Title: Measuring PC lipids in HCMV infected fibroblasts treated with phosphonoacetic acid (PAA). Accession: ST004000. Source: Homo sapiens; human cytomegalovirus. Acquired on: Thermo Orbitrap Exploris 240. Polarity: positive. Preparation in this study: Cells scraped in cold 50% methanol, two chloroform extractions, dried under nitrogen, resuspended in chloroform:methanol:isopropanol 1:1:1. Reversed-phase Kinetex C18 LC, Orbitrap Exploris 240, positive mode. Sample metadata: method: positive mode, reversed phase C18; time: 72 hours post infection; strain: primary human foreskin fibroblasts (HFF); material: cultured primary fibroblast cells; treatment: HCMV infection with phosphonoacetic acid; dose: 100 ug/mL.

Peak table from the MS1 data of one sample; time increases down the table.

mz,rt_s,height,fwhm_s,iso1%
613.6113,533,1.4e5,4,-
806.5849,534,2.7e5,5,-
778.5898,534,1.4e5,33,-
590.4783,534,1.1e5,27,-
747.5725,534,8.6e4,17,-
313.2737,535,7.2e5,6,20
597.5454,535,3.6e5,5,53
918.6941,535,1.8e5,18,-
777.6556,535,1.3e5,17,-
804.6747,535,8.7e4,17,-
518.3836,535,7.5e4,13,-
755.5023,536,5.5e5,5,-
852.6470,536,2.3e5,7,-
642.5886,536,2.1e5,10,-
919.6981,536,1.9e5,11,-
677.4857,536,1.7e5,4,-
712.6449,536,1.7e5,9,-
372.3189,536,1.4e5,8,-
701.4092,536,9.9e4,24,-
444.4047,536,7.5e4,34,-
424.8967,536,7.2e4,25,-
489.3129,537,1.1e5,38,-
236.1725,537,9.8e4,40,-
720.5534,537,8.7e4,14,-
562.4470,537,8.1e4,14,-
251.1642,537,7.2e4,21,-
640.6237,538,1.2e5,8,-
230.2114,538,1.1e5,24,-
664.5874,539,8.1e5,5,47
624.6290,539,5.0e5,4,-
669.5426,539,3.4e5,5,45
878.6642,539,3.3e5,4,33
603.5323,539,2.4e5,5,-
606.6183,539,2.3e5,5,-
734.6656,539,1.9e5,5,-
818.6613,539,9.4e4,12,-
802.6674,540,5.9e5,16,54
894.6943,540,4.7e5,27,55
706.6341,540,3.8e5,5,53
748.6815,540,3.3e5,6,68
